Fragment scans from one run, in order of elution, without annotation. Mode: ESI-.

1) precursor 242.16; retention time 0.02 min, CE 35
116.24 [61]
117.38 [148]
160.56 [161]
177.78 [66]
178.35 [48]
180.55 [999]
223.40 [59]
242.47 [69]

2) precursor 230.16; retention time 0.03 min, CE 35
128.35 [176]
132.21 [682]
140.26 [145]
155.24 [999]
170.40 [72]
184.42 [317]
185.25 [705]
202.42 [63]
209.22 [63]
230.12 [515]

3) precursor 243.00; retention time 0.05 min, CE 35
130.33 [463]
151.93 [318]
158.44 [318]
181.55 [376]
182.34 [318]
194.30 [492]
198.45 [868]
202.43 [478]
222.45 [999]
224.54 [724]

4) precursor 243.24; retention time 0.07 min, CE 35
128.32 [311]
154.38 [266]
158.31 [263]
178.34 [292]
180.43 [393]
182.38 [385]
194.40 [255]
198.25 [342]
202.35 [373]
222.35 [999]

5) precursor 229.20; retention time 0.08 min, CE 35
144.22 [129]
156.22 [135]
166.55 [226]
168.26 [259]
180.36 [306]
182.34 [170]
184.46 [303]
188.29 [241]
208.33 [999]
210.40 [276]

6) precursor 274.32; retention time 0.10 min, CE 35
171.36 [72]
182.33 [62]
211.28 [74]
214.39 [82]
230.28 [63]
232.51 [81]
233.41 [79]
234.35 [62]
254.47 [164]
274.29 [999]

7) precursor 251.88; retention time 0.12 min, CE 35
155.23 [164]
160.29 [47]
180.24 [101]
207.46 [56]
211.40 [79]
213.56 [999]
214.54 [59]
223.43 [74]
231.38 [65]
252.08 [214]

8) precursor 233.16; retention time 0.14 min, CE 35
130.17 [135]
132.08 [66]
186.29 [83]
186.71 [123]
204.11 [121]
212.47 [90]
214.29 [999]

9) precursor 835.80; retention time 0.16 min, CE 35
352.07 [482]
385.47 [268]
391.55 [375]
418.67 [999]
419.62 [232]
453.25 [392]
496.42 [285]
631.60 [357]
815.89 [892]
835.65 [606]

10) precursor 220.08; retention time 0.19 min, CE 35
155.32 [254]
156.13 [43]
157.29 [118]
171.51 [507]
172.57 [144]
173.39 [999]
199.32 [95]

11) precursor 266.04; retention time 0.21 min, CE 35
110.42 [489]
123.45 [599]
137.40 [266]
181.63 [266]
182.29 [355]
205.29 [266]
216.60 [244]
219.93 [599]
225.36 [999]
245.48 [888]

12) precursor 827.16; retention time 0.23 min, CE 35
336.34 [666]
376.67 [757]
392.47 [817]
434.47 [817]
518.50 [696]
530.62 [968]
600.76 [726]
642.53 [666]
664.65 [999]
722.82 [726]

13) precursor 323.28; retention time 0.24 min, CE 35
138.67 [353]
178.21 [470]
198.30 [692]
216.38 [346]
218.23 [411]
238.23 [379]
262.36 [326]
282.32 [601]
302.42 [999]
303.05 [294]

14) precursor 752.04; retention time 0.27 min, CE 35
316.92 [567]
332.40 [567]
385.05 [567]
421.34 [837]
432.39 [567]
475.41 [432]
507.72 [486]
569.64 [405]
731.48 [999]
733.69 [486]

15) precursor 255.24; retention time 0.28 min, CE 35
142.20 [500]
152.43 [270]
155.29 [354]
158.30 [343]
166.35 [219]
170.34 [999]
194.51 [166]
214.49 [385]
234.36 [260]
255.57 [229]

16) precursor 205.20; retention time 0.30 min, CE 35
116.39 [812]
120.22 [687]
128.29 [500]
135.24 [250]
156.30 [125]
160.31 [875]
164.50 [875]
184.09 [625]
184.49 [343]
205.21 [999]

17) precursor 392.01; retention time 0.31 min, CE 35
128.24 [47]
171.46 [889]
172.41 [999]
176.16 [60]
218.55 [137]
274.35 [67]
292.34 [200]
331.44 [73]
363.40 [47]
371.53 [77]

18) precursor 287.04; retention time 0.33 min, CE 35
112.23 [290]
116.38 [160]
132.38 [315]
134.38 [67]
182.24 [142]
196.40 [105]
202.54 [67]
232.25 [999]
240.30 [65]
266.35 [157]

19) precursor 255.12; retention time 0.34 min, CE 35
142.38 [279]
152.39 [347]
155.55 [186]
157.23 [149]
158.16 [168]
170.29 [999]
194.39 [186]
214.39 [608]
234.34 [602]
235.20 [186]

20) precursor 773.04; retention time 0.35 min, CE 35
306.63 [468]
328.49 [500]
430.27 [406]
434.46 [562]
464.37 [562]
564.67 [468]
568.46 [843]
580.76 [437]
672.47 [874]
752.62 [999]

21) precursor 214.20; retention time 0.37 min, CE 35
155.39 [999]

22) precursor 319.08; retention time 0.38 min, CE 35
144.27 [371]
152.26 [126]
166.28 [157]
194.34 [582]
211.09 [138]
214.38 [394]
238.42 [142]
270.35 [157]
278.32 [394]
298.26 [999]

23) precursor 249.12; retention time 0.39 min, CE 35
160.27 [399]
164.30 [479]
204.33 [240]
220.35 [399]
228.55 [999]
249.32 [919]

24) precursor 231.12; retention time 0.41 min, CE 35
114.25 [363]
126.16 [242]
132.13 [854]
166.30 [278]
170.54 [297]
182.29 [951]
184.29 [999]
186.34 [321]
190.42 [563]
210.41 [897]

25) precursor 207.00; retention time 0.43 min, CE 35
118.29 [208]
146.41 [216]
158.28 [80]
162.44 [999]
163.07 [160]
166.23 [80]
178.35 [120]
186.36 [192]

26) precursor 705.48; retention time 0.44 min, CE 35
347.91 [999]
356.28 [444]
417.36 [444]
429.36 [444]
438.65 [444]
467.82 [481]
476.52 [777]
482.86 [925]
519.51 [555]
705.60 [518]

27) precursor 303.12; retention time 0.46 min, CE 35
154.36 [350]
178.38 [215]
196.35 [999]
198.43 [387]
216.42 [220]
218.36 [319]
222.39 [382]
242.28 [230]
262.41 [225]
282.36 [565]

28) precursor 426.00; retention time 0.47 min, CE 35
168.16 [392]
273.46 [372]
319.44 [548]
339.64 [470]
345.27 [392]
345.68 [392]
353.16 [588]
365.58 [607]
385.54 [470]
405.31 [999]

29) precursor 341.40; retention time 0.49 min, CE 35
196.36 [396]
216.37 [714]
236.29 [634]
238.35 [999]
256.27 [428]
272.41 [338]
280.52 [534]
300.41 [798]
320.49 [666]
341.38 [745]

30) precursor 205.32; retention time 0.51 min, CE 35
116.42 [541]
120.26 [926]
136.25 [180]
140.34 [313]
158.17 [180]
160.37 [289]
161.55 [229]
164.30 [999]
184.29 [529]
189.69 [168]

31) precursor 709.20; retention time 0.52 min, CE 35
308.57 [999]
388.45 [576]
440.42 [538]
452.25 [397]
486.30 [512]
504.42 [538]
516.62 [666]
544.66 [794]
648.61 [423]
690.68 [500]

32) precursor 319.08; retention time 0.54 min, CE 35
170.39 [142]
182.28 [229]
186.45 [155]
190.77 [148]
194.13 [162]
210.44 [196]
214.40 [662]
258.50 [148]
278.27 [425]
298.22 [999]

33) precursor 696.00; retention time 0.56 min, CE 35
348.42 [999]
379.62 [375]
398.61 [500]
419.34 [250]
420.46 [312]
424.42 [687]
457.42 [250]
475.22 [250]
563.64 [250]
695.68 [812]

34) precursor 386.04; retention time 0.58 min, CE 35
168.36 [999]
171.42 [143]
212.47 [533]
243.24 [158]
303.35 [187]
321.33 [242]
325.43 [169]
339.64 [169]
345.46 [242]
365.46 [334]

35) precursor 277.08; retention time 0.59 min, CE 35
112.30 [209]
177.96 [102]
192.36 [999]
204.57 [96]
212.44 [311]
213.35 [539]
216.33 [460]
232.46 [114]
236.41 [126]
256.32 [449]

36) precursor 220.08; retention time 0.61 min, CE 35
155.34 [349]
156.22 [69]
157.38 [107]
171.39 [525]
172.45 [286]
173.44 [999]
174.28 [67]
199.35 [95]

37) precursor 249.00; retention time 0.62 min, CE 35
144.36 [292]
146.21 [292]
160.11 [463]
180.36 [292]
187.88 [341]
200.38 [219]
208.40 [803]
212.24 [122]
228.27 [999]

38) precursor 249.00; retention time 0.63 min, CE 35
144.45 [212]
172.27 [182]
182.39 [212]
184.44 [121]
188.40 [182]
228.44 [454]
228.98 [363]
249.33 [999]

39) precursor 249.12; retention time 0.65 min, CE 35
112.32 [255]
145.08 [276]
164.34 [255]
180.24 [829]
182.45 [255]
184.44 [298]
189.15 [489]
220.32 [319]
228.47 [999]
249.46 [829]

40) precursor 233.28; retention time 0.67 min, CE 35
116.27 [67]
143.18 [51]
164.49 [113]
172.90 [41]
186.37 [247]
192.48 [139]
214.26 [999]
215.37 [144]
233.57 [62]

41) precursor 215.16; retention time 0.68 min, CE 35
154.36 [146]
155.26 [445]
156.33 [999]
157.43 [204]
170.29 [117]
186.21 [66]
194.35 [263]
196.44 [233]
215.52 [168]

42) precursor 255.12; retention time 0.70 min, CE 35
142.29 [423]
150.45 [219]
152.33 [500]
167.16 [199]
170.29 [999]
186.35 [143]
194.23 [245]
214.27 [133]
234.28 [214]
236.40 [153]

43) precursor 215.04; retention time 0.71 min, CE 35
154.29 [212]
155.29 [173]
155.83 [94]
156.46 [999]
157.32 [87]
158.53 [126]
186.42 [126]
196.47 [118]
198.72 [236]

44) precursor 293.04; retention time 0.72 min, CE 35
180.12 [81]
192.35 [148]
220.81 [57]
232.20 [164]
235.07 [59]
244.27 [81]
248.53 [102]
252.34 [154]
272.32 [218]
274.23 [999]

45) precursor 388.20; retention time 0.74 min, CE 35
152.44 [720]
214.47 [704]
283.14 [720]
309.25 [720]
323.42 [819]
327.45 [785]
343.55 [540]
347.52 [999]
367.44 [655]
388.43 [638]

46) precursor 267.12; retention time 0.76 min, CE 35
153.12 [400]
162.18 [533]
182.53 [533]
198.30 [422]
216.60 [689]
218.19 [355]
222.59 [644]
226.44 [933]
238.25 [488]
246.50 [999]

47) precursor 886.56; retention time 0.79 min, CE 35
334.22 [226]
342.33 [264]
344.19 [151]
372.40 [151]
477.46 [283]
512.40 [264]
638.46 [113]
724.56 [170]
866.78 [754]
868.82 [999]

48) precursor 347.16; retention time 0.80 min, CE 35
202.41 [151]
213.71 [230]
222.64 [210]
242.25 [151]
246.35 [243]
266.51 [223]
278.34 [230]
301.46 [204]
306.38 [999]
326.38 [592]

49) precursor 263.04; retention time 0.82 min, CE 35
134.22 [193]
158.45 [161]
170.28 [129]
178.34 [173]
194.45 [117]
200.49 [109]
214.55 [129]
222.37 [632]
222.99 [129]
242.33 [999]

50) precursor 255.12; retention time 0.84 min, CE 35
142.40 [263]
148.80 [143]
152.45 [607]
170.32 [999]
190.45 [296]
194.39 [392]
206.35 [239]
214.39 [440]
234.36 [569]
236.58 [129]

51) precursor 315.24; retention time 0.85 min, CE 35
161.06 [686]
164.27 [339]
210.36 [478]
226.24 [660]
230.20 [565]
232.23 [443]
234.58 [730]
254.29 [643]
266.37 [591]
294.34 [999]

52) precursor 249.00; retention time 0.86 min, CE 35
131.81 [133]
140.37 [399]
144.14 [311]
156.28 [178]
180.20 [644]
188.62 [999]
204.21 [333]
220.01 [466]
228.50 [844]
249.19 [289]

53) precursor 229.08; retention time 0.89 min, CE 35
142.16 [338]
144.26 [215]
160.46 [198]
164.21 [603]
168.09 [338]
180.20 [842]
182.29 [338]
184.46 [429]
188.36 [454]
208.29 [999]

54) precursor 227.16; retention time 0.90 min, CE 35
138.40 [185]
142.29 [928]
162.40 [999]
164.42 [281]
166.37 [260]
178.41 [210]
186.25 [495]
198.23 [290]
206.36 [554]
208.43 [210]

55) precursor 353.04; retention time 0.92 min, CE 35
136.27 [326]
142.17 [278]
204.41 [285]
228.35 [451]
272.35 [389]
292.40 [375]
312.40 [888]
316.29 [236]
332.45 [999]
334.13 [507]

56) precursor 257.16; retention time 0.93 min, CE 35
102.22 [270]
130.37 [258]
154.31 [540]
154.96 [717]
182.28 [282]
196.31 [800]
208.32 [329]
210.39 [999]
216.38 [800]
236.31 [693]

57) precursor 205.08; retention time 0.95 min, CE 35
120.22 [707]
132.55 [146]
136.14 [268]
144.12 [292]
154.41 [682]
164.37 [829]
176.28 [878]
184.31 [999]
185.36 [414]
186.33 [268]

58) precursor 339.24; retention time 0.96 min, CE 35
128.30 [196]
162.41 [885]
214.45 [178]
220.29 [178]
234.49 [244]
254.17 [184]
278.33 [315]
298.40 [826]
318.46 [999]
339.38 [315]

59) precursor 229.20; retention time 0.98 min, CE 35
108.12 [321]
124.05 [268]
140.07 [232]
142.33 [232]
180.47 [714]
181.15 [642]
184.61 [285]
188.30 [749]
208.56 [999]
210.48 [321]

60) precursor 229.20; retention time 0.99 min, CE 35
134.39 [228]
142.34 [228]
160.54 [286]
166.30 [999]
168.00 [457]
182.54 [343]
184.92 [257]
188.21 [542]
196.50 [171]
207.84 [228]

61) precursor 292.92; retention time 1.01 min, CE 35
191.74 [100]
204.59 [62]
208.38 [125]
220.56 [178]
228.16 [97]
232.37 [147]
252.55 [75]
272.38 [78]
274.23 [999]
275.15 [247]

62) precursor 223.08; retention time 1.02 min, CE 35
116.39 [275]
130.32 [137]
138.26 [114]
140.47 [145]
154.26 [259]
158.41 [374]
178.34 [374]
182.31 [579]
194.48 [396]
202.26 [999]

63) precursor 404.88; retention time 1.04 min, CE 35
240.48 [437]
280.34 [487]
300.49 [549]
316.42 [418]
320.40 [365]
324.35 [412]
344.34 [703]
364.41 [724]
384.40 [999]
386.52 [384]

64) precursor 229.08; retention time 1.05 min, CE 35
140.31 [263]
144.20 [131]
166.47 [276]
180.26 [263]
182.51 [276]
184.34 [394]
188.41 [552]
208.49 [999]
210.15 [145]
229.14 [145]

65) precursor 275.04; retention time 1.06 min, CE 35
162.30 [265]
170.23 [448]
206.41 [296]
210.39 [448]
214.44 [224]
230.35 [367]
232.18 [336]
234.58 [428]
246.27 [194]
254.44 [999]

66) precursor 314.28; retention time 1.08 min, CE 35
112.32 [558]
122.33 [123]
131.92 [110]
140.41 [227]
168.79 [143]
267.77 [285]
274.44 [136]
293.39 [266]
294.04 [182]
314.31 [999]

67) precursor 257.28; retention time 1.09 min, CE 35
152.25 [151]
154.23 [216]
182.15 [189]
190.56 [194]
192.22 [178]
196.39 [999]
210.27 [243]
216.24 [411]
236.39 [378]
238.55 [221]

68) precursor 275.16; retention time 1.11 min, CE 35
160.32 [237]
162.42 [315]
170.36 [418]
178.47 [274]
190.35 [440]
214.30 [503]
230.40 [266]
232.33 [429]
234.38 [355]
254.39 [999]

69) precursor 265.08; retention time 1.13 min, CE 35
109.22 [230]
110.36 [159]
112.20 [195]
160.50 [164]
200.44 [169]
204.38 [497]
216.37 [164]
224.05 [159]
244.26 [999]
246.35 [154]

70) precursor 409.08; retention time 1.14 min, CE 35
244.37 [375]
294.40 [553]
304.24 [785]
312.32 [624]
328.42 [589]
340.30 [402]
344.49 [366]
348.31 [830]
368.43 [553]
388.49 [999]

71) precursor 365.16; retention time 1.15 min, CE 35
220.25 [246]
240.41 [185]
274.30 [310]
292.24 [603]
300.41 [228]
304.41 [382]
316.43 [150]
318.26 [125]
324.29 [603]
344.43 [999]

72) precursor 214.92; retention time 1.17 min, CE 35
155.42 [705]
156.34 [999]
157.10 [78]
166.20 [44]
166.67 [178]
168.12 [100]
194.43 [144]
199.62 [89]

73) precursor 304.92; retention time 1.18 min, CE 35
130.29 [440]
192.38 [599]
196.33 [759]
198.96 [599]
216.40 [999]
220.44 [999]
240.33 [839]
244.43 [938]
264.40 [719]
284.33 [859]

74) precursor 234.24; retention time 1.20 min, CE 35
132.15 [47]
134.12 [800]
136.14 [117]
157.44 [123]
161.30 [58]
187.34 [82]
213.35 [193]
215.31 [812]
216.45 [146]
234.32 [999]

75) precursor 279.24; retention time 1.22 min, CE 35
130.38 [61]
150.30 [46]
170.52 [41]
194.17 [148]
218.55 [122]
232.28 [999]
233.83 [61]
234.39 [41]
238.67 [107]
258.36 [352]

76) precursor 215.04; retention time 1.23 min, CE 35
154.29 [180]
155.35 [465]
156.41 [999]
157.44 [253]
166.30 [86]
194.22 [204]

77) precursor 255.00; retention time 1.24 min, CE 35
142.23 [455]
152.40 [898]
162.25 [278]
166.28 [430]
170.42 [999]
186.22 [405]
194.37 [645]
210.26 [266]
214.45 [367]
234.34 [999]

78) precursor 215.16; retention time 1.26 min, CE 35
155.40 [232]
156.41 [999]
194.76 [85]
215.29 [274]

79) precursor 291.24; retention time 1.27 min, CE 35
166.39 [174]
180.48 [202]
182.36 [154]
186.33 [999]
202.19 [151]
204.35 [171]
206.48 [341]
208.44 [168]
250.45 [202]
270.42 [205]

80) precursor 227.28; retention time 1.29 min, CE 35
114.25 [113]
130.44 [118]
142.33 [999]
158.41 [118]
162.35 [556]
163.56 [157]
182.39 [335]
186.36 [138]
198.43 [207]
206.33 [394]

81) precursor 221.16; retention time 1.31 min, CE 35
136.30 [418]
154.22 [720]
156.35 [999]
160.45 [383]
172.30 [383]
174.90 [314]
176.32 [964]
180.31 [279]
192.36 [453]
200.54 [441]

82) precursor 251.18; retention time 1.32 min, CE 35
165.85 [312]
178.55 [359]
186.37 [968]
194.43 [234]
206.16 [219]
206.63 [234]
210.41 [999]
214.41 [312]
230.53 [858]
232.25 [312]

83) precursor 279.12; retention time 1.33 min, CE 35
180.54 [83]
192.53 [121]
194.32 [121]
214.51 [235]
218.35 [227]
230.54 [227]
232.37 [999]
238.47 [431]
258.43 [666]
260.52 [151]

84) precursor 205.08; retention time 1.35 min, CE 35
112.32 [219]
116.24 [156]
120.36 [406]
136.34 [239]
156.55 [125]
160.32 [396]
164.27 [999]
176.50 [187]
184.15 [135]
205.22 [312]

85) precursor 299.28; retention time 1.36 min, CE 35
154.41 [249]
174.33 [174]
194.31 [164]
196.29 [999]
214.33 [244]
238.50 [380]
254.51 [408]
258.42 [206]
278.39 [197]
299.64 [352]

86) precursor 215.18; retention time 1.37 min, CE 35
128.47 [180]
154.47 [270]
155.38 [285]
156.39 [999]
166.12 [71]
194.57 [173]

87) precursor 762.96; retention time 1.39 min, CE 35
298.57 [394]
370.53 [242]
394.56 [272]
494.38 [605]
511.14 [363]
538.68 [272]
561.13 [272]
674.76 [288]
742.95 [515]
762.58 [999]

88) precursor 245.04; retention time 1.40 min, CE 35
152.42 [111]
178.45 [241]
180.36 [999]
181.07 [126]
198.52 [149]
200.51 [191]
204.27 [823]
216.33 [275]
224.33 [451]
226.67 [138]

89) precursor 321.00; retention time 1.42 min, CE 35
147.29 [571]
170.62 [187]
176.33 [187]
196.35 [279]
216.28 [349]
232.32 [353]
236.45 [275]
260.06 [266]
280.30 [571]
300.42 [999]

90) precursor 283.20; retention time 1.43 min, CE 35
140.37 [473]
198.30 [605]
214.39 [999]
216.39 [815]
222.23 [736]
222.70 [421]
234.58 [447]
242.27 [684]
262.20 [868]
264.65 [684]

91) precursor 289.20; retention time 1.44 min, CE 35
114.16 [119]
174.21 [95]
180.33 [115]
204.35 [317]
208.43 [111]
228.54 [317]
232.32 [999]
234.31 [280]
248.45 [111]
268.21 [390]

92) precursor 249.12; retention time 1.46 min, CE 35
144.39 [744]
164.32 [155]
178.32 [200]
180.42 [144]
182.35 [322]
185.28 [133]
202.68 [133]
204.40 [200]
208.46 [422]
228.36 [999]

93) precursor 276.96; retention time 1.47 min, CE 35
128.26 [71]
136.47 [81]
164.34 [71]
192.36 [999]
213.33 [225]
216.39 [119]
216.60 [71]
232.57 [114]
236.37 [173]
256.38 [244]

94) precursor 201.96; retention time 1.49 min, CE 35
164.16 [999]
164.74 [88]
166.03 [472]

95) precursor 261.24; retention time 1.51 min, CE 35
154.22 [103]
155.38 [59]
192.44 [66]
213.58 [63]
214.51 [999]
216.59 [52]
217.25 [44]
220.23 [103]
240.54 [77]

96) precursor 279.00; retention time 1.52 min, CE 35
150.58 [118]
152.26 [999]
174.30 [118]
198.23 [244]
210.27 [429]
218.64 [148]
232.45 [170]
238.44 [577]
258.49 [355]
279.30 [118]

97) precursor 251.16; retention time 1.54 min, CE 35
112.39 [139]
156.54 [85]
166.29 [67]
182.36 [48]
190.26 [70]
202.27 [109]
210.42 [51]
214.56 [999]
222.27 [97]
230.30 [54]

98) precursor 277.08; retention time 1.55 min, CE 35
132.51 [532]
150.20 [999]
152.41 [210]
192.28 [440]
196.31 [188]
204.57 [166]
208.30 [817]
236.20 [252]
256.34 [263]
258.74 [161]

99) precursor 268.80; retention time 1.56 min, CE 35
118.20 [160]
149.95 [619]
150.39 [320]
152.39 [480]
153.25 [140]
208.10 [180]
210.03 [340]
248.71 [200]
249.50 [160]
268.42 [999]

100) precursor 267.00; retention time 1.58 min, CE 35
134.33 [307]
150.21 [999]
150.94 [149]
208.13 [619]
220.34 [68]
246.38 [43]
267.15 [51]

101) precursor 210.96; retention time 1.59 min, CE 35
138.25 [55]
152.17 [115]
155.22 [53]
164.27 [127]
166.39 [162]
170.34 [62]
172.43 [999]
174.27 [78]
182.29 [52]
190.41 [82]

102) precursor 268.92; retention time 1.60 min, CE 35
150.19 [616]
152.23 [999]
152.91 [93]
154.37 [62]
182.40 [93]
208.50 [83]
210.28 [461]
211.16 [93]
224.47 [52]
248.36 [150]

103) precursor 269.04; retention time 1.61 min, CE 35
150.39 [964]
152.05 [999]
182.26 [428]
196.20 [464]
200.25 [107]
208.39 [535]
228.45 [428]

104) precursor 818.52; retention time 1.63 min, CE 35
354.48 [278]
468.44 [398]
478.06 [296]
506.73 [555]
554.62 [574]
574.49 [472]
618.70 [305]
758.76 [361]
798.82 [333]
818.78 [999]

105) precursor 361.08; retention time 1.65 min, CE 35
156.36 [250]
191.40 [96]
224.20 [106]
272.64 [124]
292.26 [117]
300.39 [539]
312.40 [100]
320.43 [648]
340.50 [999]
342.45 [141]

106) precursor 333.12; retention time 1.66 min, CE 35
112.42 [218]
200.34 [308]
216.38 [270]
228.43 [375]
230.66 [278]
248.48 [406]
264.41 [481]
272.25 [646]
292.31 [834]
312.42 [999]

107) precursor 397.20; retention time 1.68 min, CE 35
171.36 [256]
196.66 [232]
232.43 [201]
252.23 [271]
272.48 [287]
296.78 [364]
316.47 [488]
336.49 [844]
356.41 [999]
376.48 [805]

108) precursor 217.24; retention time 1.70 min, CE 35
126.36 [777]
127.27 [238]
148.21 [252]
152.28 [180]
155.32 [200]
156.33 [212]
170.48 [434]
171.39 [999]
196.42 [402]
198.32 [353]

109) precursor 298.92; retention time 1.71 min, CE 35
196.46 [999]
258.43 [891]

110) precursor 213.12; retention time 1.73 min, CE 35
100.19 [66]
144.38 [102]
168.34 [999]
172.48 [42]
184.44 [71]
192.47 [142]
194.44 [51]
197.43 [328]
213.37 [65]

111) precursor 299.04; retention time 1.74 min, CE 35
186.90 [999]

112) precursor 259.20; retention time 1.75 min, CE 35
114.23 [248]
154.26 [418]
168.59 [310]
174.37 [999]
192.50 [279]
194.60 [433]
198.32 [302]
214.51 [472]
218.41 [333]
243.48 [348]

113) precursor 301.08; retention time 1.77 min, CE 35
176.49 [571]
196.39 [420]
216.38 [378]
236.30 [260]
240.27 [319]
254.47 [378]
260.37 [646]
280.35 [982]
282.51 [336]
301.45 [999]

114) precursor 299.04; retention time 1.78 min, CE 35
118.25 [999]

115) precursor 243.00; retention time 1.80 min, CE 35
154.46 [320]
154.93 [179]
170.45 [205]
174.38 [294]
181.45 [999]
181.98 [218]
194.42 [179]
198.51 [282]
222.44 [371]
224.32 [627]

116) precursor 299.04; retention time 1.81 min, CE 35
298.17 [999]
299.25 [55]

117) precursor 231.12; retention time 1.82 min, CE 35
126.37 [626]
142.39 [289]
166.41 [674]
170.39 [482]
182.40 [325]
184.29 [723]
186.34 [433]
190.38 [614]
210.38 [999]
212.31 [349]

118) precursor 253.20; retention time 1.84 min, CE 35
128.42 [312]
168.23 [250]
188.40 [527]
192.39 [333]
204.47 [347]
208.36 [999]
212.61 [264]
214.43 [243]
232.42 [694]
234.01 [513]

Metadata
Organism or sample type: Mus musculus
Acquired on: ABI Sciex 5500 QTrap
Preparation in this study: Lens homogenized in PBS, chloroform/methanol extraction with NaCl phase separation, dried organic phase reconstituted in chloroform/methanol; reversed-phase C18 LC, negative mode on ABI Sciex 5500 QTrap (EMS with IDA, precursor scans).
Method: EMS with IDA, negative mode, C18
Genotype: Gpx4 knockout
Time: embryonic day 18.5
Material: embryonic eye lens
Sample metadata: sample source: Eye lens tissue
Data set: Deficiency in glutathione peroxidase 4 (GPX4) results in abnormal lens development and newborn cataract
